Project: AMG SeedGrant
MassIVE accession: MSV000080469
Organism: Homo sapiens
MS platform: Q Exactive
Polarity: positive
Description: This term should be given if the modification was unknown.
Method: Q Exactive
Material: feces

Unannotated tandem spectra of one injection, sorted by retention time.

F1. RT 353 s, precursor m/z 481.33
(109.101 | 10),(173.132 | 12),(189.164 | 18),(201.164 | 12),(203.179 | 13),(215.179 | 41)
(375.304 | 19),(421.309 | 14),(435.325 | 79),(481.331 | 100)

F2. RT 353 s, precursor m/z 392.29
(149.023 | 45),(150.027 | 22),(167.034 | 10),(310.260 | 74),(326.256 | 9),(328.263 | 22)
(338.255 | 25),(356.266 | 83),(374.274 | 100),(392.287 | 14)

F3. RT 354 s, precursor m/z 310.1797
(81.070 | 1),(159.068 | 4),(172.076 | 2),(184.076 | 14),(185.083 | 21),(196.076 | 1)
(198.091 | 4),(199.099 | 3),(217.072 | 1),(310.180 | 100)

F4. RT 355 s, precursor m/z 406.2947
(107.086 | 2),(147.117 | 3),(149.132 | 11),(325.252 | 32),(329.196 | 3),(335.237 | 4)
(353.247 | 12),(371.258 | 100),(389.268 | 42),(406.295 | 4)

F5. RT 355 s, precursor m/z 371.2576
(145.101 | 11),(147.117 | 28),(161.132 | 4),(165.127 | 6),(199.148 | 4),(307.241 | 11)
(325.252 | 100),(335.237 | 14),(353.247 | 29),(371.258 | 73)

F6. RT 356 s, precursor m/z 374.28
(200.151 | 2),(210.078 | 6),(214.167 | 2),(228.182 | 3),(262.188 | 3),(310.261 | 6)
(320.245 | 4),(338.255 | 21),(356.266 | 100),(374.276 | 42)

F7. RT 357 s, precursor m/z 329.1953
(79.055 | 7),(81.070 | 3),(93.070 | 17),(107.086 | 30),(121.101 | 12),(149.132 | 100)
(209.153 | 2),(329.195 | 2)

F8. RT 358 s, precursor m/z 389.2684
(145.101 | 5),(147.117 | 14),(165.127 | 3),(213.163 | 2),(307.242 | 6),(325.252 | 77)
(335.236 | 10),(353.247 | 24),(371.258 | 100),(389.268 | 6)

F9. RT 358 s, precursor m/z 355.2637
(107.086 | 3),(145.101 | 4),(213.164 | 3),(227.179 | 7),(241.194 | 3),(281.248 | 7)
(309.258 | 20),(319.241 | 4),(337.252 | 17),(355.263 | 100)

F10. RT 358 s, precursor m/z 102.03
(79.018 | 100),(88.024 | 52)

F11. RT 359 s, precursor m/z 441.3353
(95.086 | 30),(149.132 | 32),(177.164 | 100),(187.148 | 31),(189.163 | 81),(203.179 | 51)
(219.174 | 28),(395.332 | 39),(423.327 | 32),(441.341 | 56)

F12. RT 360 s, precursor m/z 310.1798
(81.070 | 1),(159.068 | 3),(160.075 | 1),(172.076 | 2),(184.076 | 15),(185.084 | 22)
(188.070 | 1),(198.091 | 4),(199.099 | 3),(310.180 | 100)

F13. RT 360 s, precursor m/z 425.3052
(161.132 | 23),(163.148 | 36),(173.132 | 52),(175.148 | 41),(187.148 | 57),(189.164 | 66)
(191.143 | 100),(361.287 | 28),(379.299 | 84),(407.293 | 37)

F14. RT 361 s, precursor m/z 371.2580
(145.101 | 11),(147.117 | 30),(165.127 | 7),(199.148 | 4),(211.148 | 4),(307.242 | 11)
(325.252 | 100),(335.236 | 14),(353.247 | 29),(371.258 | 77)

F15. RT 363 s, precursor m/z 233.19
(131.085 | 11),(133.101 | 11),(135.117 | 9),(145.101 | 9),(159.117 | 11),(173.133 | 13)
(187.148 | 17),(189.164 | 12),(215.179 | 92),(233.190 | 100)

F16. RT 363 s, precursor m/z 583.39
(272.201 | 22),(288.195 | 38),(296.200 | 100),(312.195 | 33)

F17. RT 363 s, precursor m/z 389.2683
(145.101 | 5),(147.117 | 13),(165.127 | 4),(213.164 | 3),(307.241 | 8),(325.252 | 76)
(335.237 | 10),(353.247 | 28),(371.258 | 100),(389.268 | 7)

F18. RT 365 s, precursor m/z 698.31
(87.045 | 5),(89.060 | 19),(133.086 | 15),(288.196 | 100),(310.180 | 6),(381.247 | 13)
(385.208 | 12),(411.249 | 6),(441.269 | 11),(501.287 | 11)

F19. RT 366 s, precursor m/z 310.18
(159.068 | 4),(160.075 | 1),(172.076 | 2),(184.076 | 16),(185.083 | 20),(188.071 | 1)
(198.091 | 5),(199.099 | 2),(217.073 | 2),(310.180 | 100)

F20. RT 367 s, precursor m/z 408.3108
(213.164 | 3),(319.242 | 5),(337.252 | 31),(355.263 | 100),(373.273 | 60),(408.310 | 36)

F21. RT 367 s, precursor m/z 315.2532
(81.070 | 12),(95.086 | 14),(109.101 | 9),(135.117 | 15),(153.127 | 11),(215.164 | 31)
(217.143 | 29),(261.221 | 11),(279.232 | 100),(297.242 | 8)

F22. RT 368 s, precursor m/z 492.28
(105.070 | 4),(119.086 | 11),(133.101 | 6),(147.117 | 3),(175.148 | 100),(235.169 | 3)
(295.190 | 2),(355.210 | 5),(415.232 | 20)

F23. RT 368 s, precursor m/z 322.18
(95.050 | 2),(159.068 | 11),(163.112 | 8),(184.075 | 4),(185.083 | 4),(196.075 | 4)
(224.107 | 10),(236.107 | 15),(253.109 | 5),(322.180 | 100)

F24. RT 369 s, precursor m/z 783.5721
(215.179 | 3),(321.256 | 3),(337.252 | 8),(339.267 | 13),(355.263 | 28),(356.266 | 8)
(357.278 | 100),(373.273 | 20),(374.277 | 6),(375.286 | 7)

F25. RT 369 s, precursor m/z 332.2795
(81.070 | 10),(95.086 | 14),(109.101 | 8),(135.117 | 7),(149.060 | 12),(215.164 | 21)
(217.143 | 14),(261.221 | 9),(279.232 | 100),(297.242 | 20)

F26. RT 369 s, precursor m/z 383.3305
(81.070 | 6),(107.086 | 5),(109.101 | 8),(127.112 | 7),(203.180 | 6),(215.179 | 10)
(255.210 | 7),(323.182 | 7),(365.320 | 20),(383.330 | 100)

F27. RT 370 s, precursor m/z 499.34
(173.132 | 70),(189.164 | 71),(201.163 | 80),(203.180 | 52),(233.154 | 51),(259.206 | 54)
(435.325 | 81),(453.336 | 100),(481.332 | 70),(499.347 | 54)

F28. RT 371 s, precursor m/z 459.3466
(177.164 | 100),(189.164 | 12),(203.179 | 5),(219.174 | 4),(377.320 | 3),(395.331 | 11)
(413.341 | 4),(423.326 | 9),(441.337 | 12),(459.345 | 5)

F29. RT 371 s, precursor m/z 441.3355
(175.148 | 20),(177.164 | 100),(187.148 | 17),(189.164 | 90),(203.179 | 32),(205.158 | 19)
(219.174 | 22),(395.331 | 37),(423.326 | 25),(441.337 | 52)

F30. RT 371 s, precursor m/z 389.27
(145.101 | 5),(147.117 | 14),(165.127 | 4),(199.148 | 2),(307.242 | 7),(325.252 | 78)
(335.236 | 11),(353.247 | 24),(371.258 | 100),(389.269 | 9)

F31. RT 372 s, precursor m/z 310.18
(151.112 | 4),(159.068 | 5),(172.076 | 2),(184.076 | 12),(185.083 | 16),(196.076 | 2)
(198.091 | 4),(199.099 | 2),(282.185 | 2),(310.180 | 100)

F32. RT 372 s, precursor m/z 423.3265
(145.101 | 27),(173.132 | 43),(177.164 | 93),(187.148 | 30),(189.164 | 56),(201.163 | 24)
(203.179 | 26),(377.320 | 28),(395.330 | 41),(423.325 | 100)

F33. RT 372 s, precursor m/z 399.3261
(95.086 | 7),(109.101 | 11),(127.112 | 13),(161.133 | 7),(201.164 | 7),(271.206 | 7)
(358.149 | 19),(363.304 | 26),(381.316 | 100),(399.326 | 96)

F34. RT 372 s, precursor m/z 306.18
(159.068 | 19),(160.076 | 4),(172.076 | 14),(196.076 | 50),(222.092 | 3),(236.107 | 28)
(237.114 | 100),(278.154 | 54)

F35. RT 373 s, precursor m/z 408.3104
(213.164 | 2),(319.242 | 5),(337.252 | 30),(355.263 | 100),(373.273 | 61),(408.310 | 37)

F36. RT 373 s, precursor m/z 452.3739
(127.112 | 8),(311.259 | 5),(363.304 | 9),(381.315 | 51),(399.326 | 100),(417.336 | 20)
(429.139 | 6),(435.346 | 9),(447.152 | 8),(452.373 | 6)

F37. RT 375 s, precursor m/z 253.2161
(81.070 | 23),(83.086 | 27),(95.086 | 28),(97.102 | 45),(111.117 | 26),(133.101 | 23)
(147.117 | 22),(161.132 | 25),(217.195 | 100),(235.205 | 92)

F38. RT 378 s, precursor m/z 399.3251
(81.070 | 7),(109.101 | 11),(127.112 | 14),(159.117 | 6),(231.174 | 7),(271.205 | 6)
(358.150 | 11),(363.304 | 19),(381.315 | 89),(399.326 | 100)

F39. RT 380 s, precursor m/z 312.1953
(159.068 | 1),(172.075 | 1),(174.055 | 1),(184.076 | 11),(185.083 | 18),(198.091 | 4)
(199.099 | 2),(217.073 | 1),(284.199 | 1),(312.195 | 100)

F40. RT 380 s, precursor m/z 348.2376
(81.070 | 25),(95.086 | 94),(109.101 | 23),(151.148 | 100),(169.158 | 3),(211.169 | 33)
(271.190 | 60)

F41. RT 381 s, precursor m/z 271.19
(81.070 | 30),(83.086 | 2),(95.086 | 100),(107.086 | 2),(109.101 | 31),(133.101 | 3)
(151.112 | 3),(151.148 | 47),(271.188 | 22)

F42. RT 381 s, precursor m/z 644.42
(87.045 | 3),(89.060 | 5),(103.039 | 11),(133.086 | 5),(147.065 | 2),(199.169 | 100)
(627.394 | 4),(644.420 | 18)

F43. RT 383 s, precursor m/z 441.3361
(95.086 | 27),(163.148 | 33),(177.164 | 57),(189.164 | 88),(191.142 | 38),(201.164 | 42)
(203.179 | 55),(395.331 | 100),(423.324 | 42),(441.338 | 57)

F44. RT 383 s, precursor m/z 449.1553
(89.060 | 3),(133.086 | 5),(151.097 | 4),(383.097 | 16),(385.111 | 6),(403.123 | 53)
(408.128 | 13),(421.134 | 60),(426.139 | 100),(444.150 | 32)

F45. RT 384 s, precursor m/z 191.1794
(81.070 | 3),(93.071 | 4),(95.086 | 20),(107.086 | 12),(109.101 | 17),(121.101 | 25)
(135.117 | 31),(149.133 | 10),(167.977 | 3),(191.179 | 100)

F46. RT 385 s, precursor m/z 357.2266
(81.070 | 24),(93.070 | 17),(95.086 | 43),(107.086 | 37),(109.101 | 16),(121.101 | 50)
(135.117 | 30),(177.164 | 100),(237.185 | 24),(297.206 | 17)

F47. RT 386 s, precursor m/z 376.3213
(100.076 | 8),(135.117 | 12),(149.132 | 9),(203.179 | 10),(221.190 | 9),(299.221 | 10)
(323.273 | 47),(341.283 | 69),(358.310 | 100),(376.322 | 18)

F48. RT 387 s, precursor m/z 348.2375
(81.070 | 31),(83.086 | 2),(95.086 | 90),(109.101 | 28),(143.107 | 5),(151.148 | 100)
(169.159 | 5),(171.138 | 4),(211.169 | 57),(271.190 | 71)

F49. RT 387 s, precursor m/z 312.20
(159.068 | 1),(172.076 | 1),(184.076 | 11),(185.083 | 17),(196.076 | 1),(198.091 | 3)
(199.099 | 2),(217.072 | 1),(284.200 | 1),(312.195 | 100)

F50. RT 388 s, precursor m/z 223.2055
(81.070 | 15),(95.086 | 20),(97.102 | 17),(107.086 | 10),(109.102 | 14),(121.101 | 12)
(125.096 | 87),(135.117 | 13),(153.127 | 14),(223.205 | 100)

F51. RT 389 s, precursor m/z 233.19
(95.086 | 10),(107.086 | 7),(121.101 | 10),(131.086 | 7),(133.101 | 8),(135.117 | 9)
(149.096 | 7),(149.132 | 10),(215.179 | 27),(233.190 | 100)

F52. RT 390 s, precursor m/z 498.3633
(89.060 | 11),(133.086 | 9),(177.112 | 4),(199.169 | 100),(326.278 | 3),(439.323 | 2)
(457.330 | 3),(481.337 | 12),(498.370 | 5)

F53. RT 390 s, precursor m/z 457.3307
(187.148 | 34),(189.164 | 20),(191.143 | 23),(201.164 | 22),(219.174 | 17),(381.315 | 25)
(393.315 | 66),(411.325 | 73),(439.320 | 100),(457.331 | 39)

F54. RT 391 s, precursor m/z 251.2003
(81.070 | 31),(95.086 | 29),(107.086 | 23),(109.101 | 28),(121.101 | 28),(123.117 | 22)
(125.096 | 100),(135.117 | 24),(233.190 | 25),(251.200 | 71)

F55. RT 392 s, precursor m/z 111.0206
(78.999 | 2),(87.005 | 3),(88.005 | 100),(97.010 | 65),(106.015 | 4)

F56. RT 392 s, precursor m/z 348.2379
(81.070 | 16),(95.086 | 66),(109.101 | 22),(151.148 | 100),(211.169 | 32),(271.190 | 68)

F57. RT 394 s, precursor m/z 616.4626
(85.102 | 18),(87.044 | 7),(89.060 | 100),(133.086 | 85),(177.112 | 33),(221.138 | 11)
(273.242 | 7),(459.280 | 22),(599.436 | 41),(616.462 | 58)

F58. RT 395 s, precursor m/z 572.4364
(85.102 | 18),(89.060 | 100),(133.086 | 92),(177.112 | 36),(221.138 | 10),(260.164 | 8)
(273.242 | 8),(415.253 | 33),(555.410 | 48),(572.437 | 47)

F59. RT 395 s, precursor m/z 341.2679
(81.070 | 4),(83.086 | 6),(93.070 | 5),(95.086 | 5),(97.065 | 7),(107.086 | 6)
(109.101 | 3),(135.117 | 36),(153.127 | 100),(171.138 | 58)

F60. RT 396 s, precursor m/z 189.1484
(81.070 | 17),(83.086 | 17),(93.070 | 27),(95.086 | 25),(97.065 | 36),(107.086 | 35)
(109.101 | 13),(111.117 | 17),(135.117 | 100),(153.127 | 47)

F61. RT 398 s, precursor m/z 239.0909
(83.050 | 100),(89.060 | 11),(95.050 | 25),(99.044 | 11),(111.044 | 36),(113.060 | 16)
(127.039 | 20),(153.055 | 29),(157.049 | 25),(239.091 | 61)

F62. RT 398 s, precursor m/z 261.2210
(121.101 | 7),(131.086 | 6),(147.117 | 7),(159.117 | 8),(161.132 | 8),(173.132 | 10)
(187.148 | 9),(217.195 | 6),(243.210 | 96),(261.221 | 100)

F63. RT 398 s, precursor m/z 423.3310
(85.102 | 16),(89.060 | 100),(133.086 | 76),(141.164 | 3),(177.112 | 26),(195.122 | 5)
(229.216 | 4),(239.149 | 5),(283.175 | 45),(423.330 | 14)

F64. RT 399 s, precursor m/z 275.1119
(83.050 | 49),(85.029 | 53),(95.050 | 36),(111.044 | 60),(113.060 | 100),(117.055 | 24)
(129.055 | 50),(201.076 | 23),(257.102 | 23),(275.112 | 74)

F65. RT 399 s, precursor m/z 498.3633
(85.102 | 19),(89.060 | 50),(103.039 | 100),(103.076 | 24),(133.086 | 40),(147.065 | 18)
(235.117 | 18),(341.180 | 57),(481.336 | 49),(498.363 | 52)

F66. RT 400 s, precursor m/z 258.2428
(212.237 | 3),(230.248 | 65),(240.232 | 25),(258.242 | 100)

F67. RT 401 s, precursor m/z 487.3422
(89.060 | 5),(173.132 | 5),(177.164 | 100),(187.148 | 9),(189.164 | 15),(203.179 | 4)
(233.153 | 9),(247.169 | 20),(423.325 | 9),(469.331 | 15)

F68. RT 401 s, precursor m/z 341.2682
(81.070 | 4),(83.086 | 6),(93.070 | 5),(95.086 | 6),(97.065 | 7),(107.086 | 6)
(111.117 | 3),(135.117 | 37),(153.127 | 100),(171.138 | 55)

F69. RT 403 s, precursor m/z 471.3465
(163.148 | 16),(187.148 | 23),(201.163 | 32),(205.158 | 19),(219.174 | 21),(395.332 | 18)
(407.330 | 67),(425.341 | 69),(453.336 | 100),(471.347 | 63)

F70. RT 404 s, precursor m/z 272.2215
(76.040 | 5),(198.221 | 15),(212.200 | 3),(226.216 | 67),(244.227 | 100),(254.211 | 9)
(272.223 | 16)

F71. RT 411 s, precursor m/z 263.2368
(81.070 | 16),(95.086 | 19),(109.101 | 16),(121.101 | 8),(123.117 | 10),(133.101 | 8)
(135.117 | 9),(149.132 | 8),(245.226 | 48),(263.237 | 100)

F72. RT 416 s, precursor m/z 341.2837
(85.065 | 7),(135.117 | 6),(159.117 | 4),(187.148 | 4),(213.163 | 11),(227.179 | 6)
(229.195 | 4),(241.195 | 4),(323.273 | 80),(341.284 | 100)

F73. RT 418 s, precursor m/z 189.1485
(81.070 | 15),(83.086 | 15),(93.070 | 25),(95.086 | 26),(97.065 | 32),(107.086 | 33)
(109.101 | 13),(111.117 | 15),(135.117 | 100),(153.127 | 47)

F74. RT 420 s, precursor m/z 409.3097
(105.070 | 20),(173.132 | 37),(175.148 | 29),(177.164 | 93),(187.148 | 31),(189.164 | 62)
(219.138 | 37),(231.138 | 22),(363.304 | 30),(409.310 | 100)

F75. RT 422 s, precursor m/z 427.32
(105.070 | 11),(173.132 | 25),(175.148 | 29),(177.164 | 100),(187.148 | 21),(189.164 | 24)
(219.138 | 30),(233.153 | 14),(363.304 | 15),(409.310 | 39)

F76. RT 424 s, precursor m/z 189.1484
(81.070 | 16),(83.086 | 18),(93.070 | 25),(95.086 | 25),(97.065 | 31),(107.086 | 36)
(109.101 | 15),(111.117 | 14),(135.117 | 100),(153.127 | 45)

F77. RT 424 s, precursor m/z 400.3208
(95.086 | 8),(135.117 | 13),(149.132 | 12),(163.148 | 10),(177.164 | 7),(195.138 | 8)
(249.185 | 8),(323.273 | 38),(341.284 | 31),(359.294 | 100)

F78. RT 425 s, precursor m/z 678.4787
(85.102 | 17),(87.045 | 24),(89.060 | 100),(131.070 | 14),(133.086 | 95),(177.112 | 32)
(247.205 | 26),(291.231 | 50),(661.451 | 56),(678.479 | 89)

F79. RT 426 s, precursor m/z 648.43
(87.045 | 45),(89.060 | 25),(103.039 | 92),(131.070 | 22),(133.086 | 25),(175.096 | 21)
(247.205 | 18),(291.231 | 36),(631.404 | 20),(648.432 | 100)

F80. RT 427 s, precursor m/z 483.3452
(173.132 | 22),(187.148 | 40),(191.179 | 100),(203.179 | 47),(227.200 | 26),(228.204 | 37)
(233.153 | 44),(247.169 | 66),(437.341 | 45),(483.346 | 70)

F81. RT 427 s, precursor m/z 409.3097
(95.086 | 17),(173.132 | 33),(175.148 | 25),(177.164 | 78),(187.148 | 26),(189.164 | 59)
(219.138 | 33),(231.138 | 18),(363.304 | 28),(409.309 | 100)

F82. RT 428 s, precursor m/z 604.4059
(87.045 | 47),(89.060 | 25),(103.039 | 94),(131.070 | 27),(133.086 | 24),(175.096 | 25)
(291.231 | 40),(461.238 | 20),(587.379 | 26),(604.405 | 100)

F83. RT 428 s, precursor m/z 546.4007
(89.060 | 71),(121.065 | 17),(133.086 | 72),(165.091 | 21),(177.112 | 28),(247.205 | 21)
(291.232 | 39),(403.232 | 37),(529.373 | 100),(546.401 | 49)

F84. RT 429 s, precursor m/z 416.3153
(135.117 | 11),(147.117 | 7),(149.132 | 4),(161.132 | 9),(175.148 | 6),(229.159 | 4)
(321.257 | 7),(339.268 | 30),(357.278 | 100),(375.289 | 19)

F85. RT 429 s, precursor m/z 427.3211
(105.070 | 12),(173.133 | 28),(175.148 | 26),(177.164 | 100),(187.148 | 21),(189.164 | 21)
(219.138 | 26),(233.153 | 14),(363.304 | 13),(409.309 | 43)

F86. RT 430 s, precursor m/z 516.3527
(87.045 | 35),(103.039 | 81),(131.070 | 52),(133.086 | 22),(165.091 | 31),(241.143 | 43)
(291.232 | 25),(373.185 | 100),(499.326 | 31),(516.353 | 73)

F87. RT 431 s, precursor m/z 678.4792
(85.102 | 15),(87.045 | 25),(89.060 | 88),(131.070 | 14),(133.086 | 87),(177.112 | 32)
(247.205 | 19),(291.232 | 47),(661.452 | 64),(678.479 | 100)

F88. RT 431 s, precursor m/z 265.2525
(81.070 | 13),(83.086 | 13),(95.086 | 15),(97.102 | 13),(109.102 | 12),(121.101 | 13)
(135.117 | 14),(149.133 | 11),(247.242 | 44),(265.252 | 100)

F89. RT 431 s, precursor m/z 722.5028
(85.102 | 14),(87.045 | 34),(89.060 | 100),(131.070 | 16),(133.086 | 96),(177.112 | 34)
(247.205 | 20),(291.231 | 42),(705.477 | 49),(722.505 | 96)

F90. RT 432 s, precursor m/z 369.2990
(81.070 | 12),(83.086 | 17),(97.102 | 13),(107.086 | 13),(135.117 | 37),(153.127 | 100)
(163.148 | 42),(171.138 | 65),(181.159 | 70),(199.169 | 45)

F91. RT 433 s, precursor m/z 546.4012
(89.060 | 58),(121.065 | 16),(133.086 | 60),(165.091 | 19),(177.112 | 22),(247.205 | 15)
(291.232 | 33),(403.232 | 34),(529.373 | 100),(546.400 | 42)

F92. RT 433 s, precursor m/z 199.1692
(81.070 | 28),(83.086 | 46),(95.086 | 17),(97.065 | 17),(97.102 | 36),(107.086 | 37)
(121.101 | 26),(125.096 | 16),(163.148 | 100),(181.159 | 34)

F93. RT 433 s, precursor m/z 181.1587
(81.070 | 30),(83.086 | 32),(93.070 | 16),(95.086 | 20),(97.102 | 26),(107.086 | 29)
(109.101 | 14),(121.101 | 26),(163.148 | 100),(181.159 | 100)

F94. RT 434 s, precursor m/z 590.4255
(89.060 | 85),(121.065 | 16),(133.086 | 88),(165.091 | 20),(177.112 | 34),(247.205 | 19)
(291.232 | 54),(447.259 | 25),(573.400 | 100),(590.428 | 78)

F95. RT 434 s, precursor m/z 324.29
(81.070 | 13),(95.086 | 13),(109.101 | 11),(149.133 | 10),(247.242 | 28),(265.252 | 37)
(283.263 | 27),(306.279 | 10),(307.263 | 13),(324.290 | 100)

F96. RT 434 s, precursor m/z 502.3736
(89.060 | 47),(121.065 | 18),(133.086 | 49),(165.091 | 25),(177.112 | 17),(247.205 | 13)
(291.231 | 31),(359.206 | 60),(485.347 | 100),(502.373 | 21)

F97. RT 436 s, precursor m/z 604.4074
(85.102 | 27),(87.045 | 80),(89.060 | 100),(103.039 | 88),(131.070 | 38),(133.086 | 92)
(175.097 | 34),(177.112 | 32),(291.232 | 58),(604.405 | 97)

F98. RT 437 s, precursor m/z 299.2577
(81.070 | 23),(83.086 | 33),(95.086 | 35),(97.102 | 31),(109.101 | 26),(111.117 | 21)
(123.117 | 24),(179.179 | 22),(263.237 | 25),(299.257 | 100)

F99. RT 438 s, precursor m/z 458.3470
(85.102 | 8),(89.060 | 33),(121.065 | 22),(133.086 | 35),(165.091 | 25),(209.117 | 13)
(291.231 | 13),(315.180 | 100),(441.321 | 76),(458.346 | 11)

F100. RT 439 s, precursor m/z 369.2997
(83.086 | 16),(97.065 | 13),(97.102 | 12),(107.086 | 13),(135.117 | 42),(153.127 | 100)
(163.148 | 41),(171.138 | 73),(181.158 | 74),(199.169 | 38)

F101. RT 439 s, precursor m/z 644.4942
(85.102 | 16),(87.045 | 12),(89.060 | 100),(117.091 | 10),(133.086 | 71),(177.112 | 35)
(257.247 | 17),(301.273 | 9),(627.468 | 49),(644.494 | 62)

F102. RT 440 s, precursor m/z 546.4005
(87.045 | 25),(89.060 | 97),(133.086 | 100),(177.112 | 36),(289.252 | 23),(291.231 | 39)
(292.169 | 23),(403.232 | 40),(529.373 | 99),(546.403 | 43)

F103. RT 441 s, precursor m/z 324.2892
(81.070 | 7),(95.086 | 10),(109.101 | 8),(149.132 | 6),(247.242 | 13),(265.252 | 17)
(283.263 | 10),(306.280 | 8),(307.263 | 11),(324.289 | 100)

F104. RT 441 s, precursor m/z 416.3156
(135.117 | 9),(147.117 | 6),(149.132 | 4),(161.133 | 7),(175.148 | 5),(229.158 | 3)
(321.257 | 6),(339.268 | 29),(357.278 | 100),(375.289 | 19)

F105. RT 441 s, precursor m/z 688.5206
(85.102 | 13),(87.045 | 27),(89.060 | 100),(117.092 | 5),(131.070 | 5),(133.086 | 71)
(177.113 | 30),(257.249 | 4),(671.495 | 13),(688.522 | 25)

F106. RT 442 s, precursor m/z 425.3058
(147.117 | 55),(173.132 | 68),(175.148 | 77),(185.132 | 51),(187.148 | 100),(189.164 | 91)
(367.262 | 58),(379.299 | 88),(407.294 | 65),(425.303 | 72)

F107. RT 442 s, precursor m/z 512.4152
(85.102 | 17),(89.060 | 100),(117.091 | 8),(133.086 | 76),(177.112 | 30),(257.247 | 18)
(301.273 | 12),(327.201 | 23),(495.389 | 95),(512.415 | 35)

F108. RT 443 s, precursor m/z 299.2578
(81.070 | 29),(83.086 | 32),(95.086 | 28),(97.102 | 41),(111.117 | 28),(123.117 | 26)
(141.127 | 50),(245.226 | 41),(263.237 | 48),(299.258 | 100)

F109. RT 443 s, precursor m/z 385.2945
(81.070 | 16),(95.086 | 17),(97.065 | 8),(135.117 | 48),(137.132 | 48),(153.127 | 100)
(161.132 | 29),(171.138 | 73),(179.143 | 30),(189.148 | 7)

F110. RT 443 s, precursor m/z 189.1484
(81.070 | 16),(83.086 | 15),(93.070 | 28),(95.086 | 25),(97.065 | 33),(107.086 | 35)
(109.101 | 14),(111.117 | 16),(135.117 | 100),(153.127 | 48)

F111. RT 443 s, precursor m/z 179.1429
(81.070 | 14),(93.070 | 11),(95.086 | 24),(105.070 | 12),(119.086 | 22),(121.101 | 11)
(133.101 | 15),(135.117 | 22),(161.132 | 62),(179.143 | 100)

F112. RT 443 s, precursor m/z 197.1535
(81.070 | 44),(93.070 | 8),(95.086 | 50),(105.070 | 9),(119.086 | 17),(133.101 | 12)
(135.117 | 19),(137.132 | 100),(161.132 | 44),(179.143 | 35)

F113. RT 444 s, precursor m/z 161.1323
(79.055 | 3),(81.070 | 7),(91.055 | 15),(93.070 | 6),(95.086 | 4),(105.070 | 27)
(117.070 | 2),(119.086 | 47),(133.101 | 34),(161.132 | 100)

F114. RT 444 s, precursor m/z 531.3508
(95.086 | 13),(135.117 | 31),(137.132 | 54),(153.127 | 75),(161.132 | 32),(171.138 | 100)
(179.143 | 53),(189.148 | 22),(197.154 | 17),(531.352 | 74)

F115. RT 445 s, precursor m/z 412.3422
(81.071 | 2),(86.097 | 100),(97.102 | 3),(132.102 | 68),(141.127 | 3),(299.257 | 4)
(348.325 | 2),(366.336 | 75),(394.331 | 27),(412.341 | 39)

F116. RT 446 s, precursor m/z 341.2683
(81.070 | 4),(83.086 | 6),(93.070 | 5),(95.086 | 6),(97.065 | 7),(107.086 | 7)
(109.101 | 3),(135.117 | 36),(153.127 | 100),(171.138 | 57)

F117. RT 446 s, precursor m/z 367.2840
(81.070 | 29),(95.086 | 37),(107.086 | 17),(135.117 | 49),(137.132 | 92),(153.127 | 76)
(161.132 | 69),(171.138 | 47),(179.143 | 100),(197.153 | 28)

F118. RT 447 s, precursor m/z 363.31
(85.102 | 17),(89.060 | 100),(107.071 | 7),(133.086 | 46),(151.097 | 8),(154.131 | 3)
(177.112 | 15),(195.123 | 56),(257.249 | 6),(363.310 | 70)
